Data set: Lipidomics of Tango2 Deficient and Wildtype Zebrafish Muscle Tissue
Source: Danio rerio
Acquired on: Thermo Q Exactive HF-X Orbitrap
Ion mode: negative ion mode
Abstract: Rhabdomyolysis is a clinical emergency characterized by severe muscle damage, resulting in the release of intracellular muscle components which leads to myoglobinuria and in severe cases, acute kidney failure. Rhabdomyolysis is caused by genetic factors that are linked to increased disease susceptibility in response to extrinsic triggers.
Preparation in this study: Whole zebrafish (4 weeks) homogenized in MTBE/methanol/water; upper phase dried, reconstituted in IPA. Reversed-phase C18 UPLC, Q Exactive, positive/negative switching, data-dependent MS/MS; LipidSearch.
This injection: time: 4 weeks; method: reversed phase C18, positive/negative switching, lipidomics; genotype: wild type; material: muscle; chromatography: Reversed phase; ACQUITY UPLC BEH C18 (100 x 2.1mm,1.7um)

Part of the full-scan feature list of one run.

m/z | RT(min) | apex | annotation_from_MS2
744.5677 | 10.17 | 8.3e6 |
852.5786 | 10.19 | 2.1e8 |
792.5572 | 10.19 | 8.8e7 |
834.5317 | 10.19 | 7.5e7 |
701.5622 | 10.19 | 1.4e7 |
808.5523 | 10.19 | 1.2e7 |
1660.1579 | 10.19 | 6.0e6 |
1686.1756 | 10.19 | 3.9e6 |
878.5942 | 10.21 | 6.6e7 | C48H84NO8P [M+HCOO]-
785.5839 | 10.21 | 2.5e7 | C43H82N2O8P-
761.5839 | 10.21 | 1.4e7 |
819.5780 | 10.21 | 1.2e7 |
734.5141 | 10.21 | 1.1e7 |
1554.0914 | 10.21 | 8.7e6 |
728.5710 | 10.21 | 4.2e6 |
1638.1663 | 10.21 | 4.2e6 |
890.5943 | 10.21 | 3.6e6 |
725.5625 | 10.23 | 2.4e7 |
861.5521 | 10.23 | 2.1e7 |
1580.1062 | 10.23 | 6.3e6 |
752.5689 | 10.23 | 3.8e6 |
746.5155 | 10.25 | 2.6e8 |
689.5620 | 10.25 | 2.3e7 |
749.5835 | 10.25 | 1.8e7 | SM 34:0;O2, C39H81N2O6P [M+HCOO]-
554.5169 | 10.25 | 1.2e7 |
1530.0926 | 10.25 | 7.7e6 |
600.5231 | 10.25 | 3.6e6 |
776.5248 | 10.27 | 1.5e8 | PE 39:6, C44H76NO8P [M-H]-
772.5310 | 10.27 | 1.3e8 |
714.5101 | 10.27 | 5.6e7 | PE 34:2, C39H74NO8P [M-H]-
764.5499 | 10.27 | 4.6e7 |
797.6071 | 10.27 | 3.0e7 |
704.5256 | 10.27 | 2.9e7 |
737.5857 | 10.27 | 1.6e7 |
1492.0795 | 10.27 | 4.9e6 |
1561.1099 | 10.27 | 4.8e6 |
1498.0879 | 10.27 | 3.7e6 |
740.5259 | 10.29 | 7.3e7 | PE 36:3, C41H76NO8P [M-H]-
575.5401 | 10.29 | 7.0e7 |
529.5343 | 10.29 | 6.6e7 |
565.5112 | 10.29 | 8.1e6 |
1574.1272 | 10.29 | 5.8e6 |
528.5280 | 10.29 | 5.3e6 |
780.5602 | 10.29 | 5.2e6 |
1524.1043 | 10.29 | 4.8e6 |
1518.0940 | 10.29 | 4.7e6 |
574.5341 | 10.29 | 4.3e6 |
790.5643 | 10.31 | 9.9e7 |
816.5797 | 10.31 | 8.4e7 | C44H83NO10P-
730.5416 | 10.31 | 4.8e7 |
756.5572 | 10.33 | 4.0e7 | C42H80NO8P [M-H]-
1536.1090 | 10.33 | 8.5e6 |
1510.0893 | 10.35 | 7.1e6 |
764.5256 | 10.37 | 3.0e8 | PE 38:5, C43H76NO8P [M-H]-
748.5314 | 10.37 | 4.7e7 |
775.5466 | 10.37 | 8.7e6 |
1530.0560 | 10.37 | 7.6e6 |
858.5885 | 10.37 | 4.7e6 |
832.5144 | 10.37 | 4.4e6 |
850.6001 | 10.39 | 1.5e7 |
812.5831 | 10.39 | 1.5e7 |
911.5681 | 10.39 | 1.3e7 | PI 40:5, C49H85O13P [M-H]-
884.6057 | 10.39 | 7.7e6 |
752.5626 | 10.39 | 7.3e6 |
747.4988 | 10.39 | 6.1e6 |
839.6021 | 10.39 | 5.7e6 |
762.5682 | 10.39 | 4.0e6 |
1557.0800 | 10.39 | 3.7e6 |
790.5392 | 10.41 | 1.0e8 | PE 40:6, C45H78NO8P [M-H]-
904.6099 | 10.41 | 3.0e7 |
887.5677 | 10.41 | 2.1e7 | PI 38:3, C47H85O13P [M-H]-
1598.1193 | 10.41 | 1.5e7 |
844.5897 | 10.41 | 1.2e7 |
552.5013 | 10.41 | 8.0e6 |
818.5733 | 10.43 | 1.6e8 |
1624.1386 | 10.43 | 1.2e7 |
878.5942 | 10.45 | 4.0e8 |
1712.1892 | 10.45 | 2.0e7 |
591.5737 | 10.45 | 1.3e7 |
1650.1716 | 10.45 | 7.7e6 |
795.5767 | 10.45 | 5.3e6 |
866.5942 | 10.47 | 2.1e7 |
1575.1252 | 10.47 | 6.0e6 |
1543.1492 | 10.47 | 5.6e6 |
1594.1246 | 10.47 | 4.6e6 |
899.5683 | 10.47 | 4.5e6 |
760.5310 | 10.50 | 9.4e7 |
740.5258 | 10.50 | 8.1e7 | PE 36:3, C41H76NO8P [M-H]-
709.5539 | 10.50 | 7.3e7 |
842.5948 | 10.50 | 8.9e6 |
708.5476 | 10.50 | 4.5e6 |
782.5728 | 10.50 | 4.2e6 |
722.5152 | 10.52 | 4.0e7 | C41H74NO7P [M-H]-
752.5257 | 10.52 | 3.5e7 | PE 37:4, C42H76NO8P [M-H]-
749.5351 | 10.52 | 2.2e7 |
906.6250 | 10.52 | 1.7e7 |
846.6042 | 10.52 | 5.9e6 |
728.5263 | 10.54 | 1.3e7 | PE 35:2, C40H76NO8P [M-H]-
702.5109 | 10.54 | 7.2e6 |
568.5325 | 10.54 | 4.7e6 | C35H70NO4-
621.5843 | 10.54 | 4.5e6 |
788.5839 | 10.56 | 8.6e6 |
728.5632 | 10.56 | 4.9e6 |
810.5313 | 10.56 | 4.3e6 |
872.6052 | 10.58 | 2.7e7 |
812.5834 | 10.58 | 1.0e7 |
770.5360 | 10.58 | 4.6e6 |
796.5509 | 10.58 | 4.5e6 |
898.6207 | 10.60 | 3.4e7 |
838.5988 | 10.60 | 1.8e7 |
816.5560 | 10.62 | 2.7e7 |
858.5299 | 10.62 | 4.0e6 |
1644.1640 | 10.62 | 3.6e6 |
1582.0878 | 10.64 | 2.7e7 |
218.8848 | 10.64 | 4.5e6 |
701.5139 | 10.64 | 4.2e6 | *OCC(COP(=O)(O)OCC)O* with * = 2 chains, 34:1 in total, C39H75O8P [M-H]-
327.2332 | 10.64 | 3.5e6 |
790.5416 | 10.66 | 8.5e8 | PE 40:6, C45H78NO8P [M-H]-
778.5633 | 10.66 | 2.5e8 |
718.5411 | 10.66 | 1.3e8 |
1550.1199 | 10.66 | 1.0e8 |
1524.1043 | 10.66 | 5.3e7 |
1512.1248 | 10.66 | 1.2e7 |
1576.1360 | 10.66 | 1.2e7 |
255.2330 | 10.66 | 4.2e6 |
1538.1411 | 10.68 | 5.5e7 |
804.5783 | 10.70 | 8.2e8 |
744.5570 | 10.70 | 4.2e8 |
1564.1565 | 10.70 | 1.1e8 |
854.5942 | 10.70 | 2.9e7 | C47H85NO10P-
794.5735 | 10.70 | 9.8e6 | C45H81NO8P-
281.2491 | 10.70 | 7.1e6 |
1614.1708 | 10.70 | 6.5e6 |
218.8883 | 10.70 | 5.3e6 |
745.5072 | 10.70 | 5.2e6 |
762.5713 | 10.70 | 4.9e6 |
1590.1724 | 10.73 | 3.2e7 |
1522.1342 | 10.73 | 3.8e6 |
872.5656 | 10.73 | 3.7e6 |
582.5118 | 10.75 | 3.6e7 | C35H68NO5-
536.5060 | 10.75 | 3.4e7 |
788.5847 | 10.75 | 1.4e7 |
1548.1617 | 10.75 | 4.3e6 |
821.5668 | 10.75 | 4.0e6 |
736.5310 | 10.77 | 1.1e7 |
762.5445 | 10.77 | 1.1e7 |
1508.1087 | 10.77 | 9.5e6 |
728.5627 | 10.77 | 7.0e6 |
572.4827 | 10.77 | 4.5e6 |
748.5309 | 10.79 | 9.5e7 |
715.5781 | 10.79 | 1.3e7 |
775.5998 | 10.79 | 1.3e7 |
784.5521 | 10.81 | 4.7e7 |
856.6098 | 10.81 | 4.0e7 | PC 38:3, C46H86NO8P [M+HCOO]-
810.5679 | 10.81 | 3.8e7 |
778.5410 | 10.81 | 3.0e7 | PE 39:5, C44H78NO8P [M-H]-
796.5887 | 10.81 | 1.7e7 |
837.5501 | 10.81 | 9.9e6 |
1534.1247 | 10.81 | 7.3e6 |
1570.1482 | 10.81 | 4.9e6 |
830.5943 | 10.83 | 2.5e8 | PC 36:2, C44H84NO8P [M+HCOO]-
770.5728 | 10.83 | 1.3e8 |
1616.1868 | 10.83 | 1.0e7 |
892.6096 | 10.83 | 8.5e6 |
863.5686 | 10.83 | 5.8e6 |
820.5629 | 10.83 | 3.7e6 |
754.5418 | 10.85 | 5.7e6 | PE 37:3, C42H78NO8P [M-H]-
1552.1366 | 10.87 | 1.5e7 |
794.5588 | 10.87 | 5.9e6 |
1502.1197 | 10.87 | 5.7e6 |
766.5415 | 10.89 | 3.9e8 |
836.5466 | 10.89 | 1.8e7 |
1534.0888 | 10.89 | 1.0e7 |
1514.1204 | 10.89 | 9.1e6 |
690.5095 | 10.89 | 6.9e6 | PE 32:0, C37H74NO8P [M-H]-
724.5306 | 10.89 | 6.5e6 |
1484.0721 | 10.89 | 5.7e6 |
1579.1659 | 10.89 | 5.2e6 |
1526.1208 | 10.89 | 4.4e6 |
1510.0894 | 10.89 | 4.3e6 |
716.5258 | 10.91 | 1.4e8 | PE 34:1, C39H76NO8P [M-H]-
792.5797 | 10.91 | 5.7e7 |
732.5570 | 10.91 | 3.5e7 |
864.6152 | 10.91 | 3.3e7 |
1540.1373 | 10.91 | 1.4e7 |
1567.1686 | 10.91 | 4.2e6 |
1464.1050 | 10.91 | 3.8e6 |
818.5948 | 10.93 | 1.8e8 |
1490.1217 | 10.93 | 8.0e6 |
906.6256 | 10.93 | 8.0e6 |
1593.1926 | 10.93 | 5.2e6 |
758.5729 | 10.95 | 7.9e7 | C42H82NO8P [M-H]-
853.6491 | 10.95 | 8.2e6 |
793.6263 | 10.95 | 5.5e6 |
840.6138 | 10.95 | 3.7e6 |
880.6099 | 10.98 | 5.7e7 |
1034.6887 | 10.98 | 2.0e7 |
974.6676 | 10.98 | 5.5e6 |
620.5279 | 11.00 | 1.0e7 |
574.5219 | 11.00 | 9.5e6 |
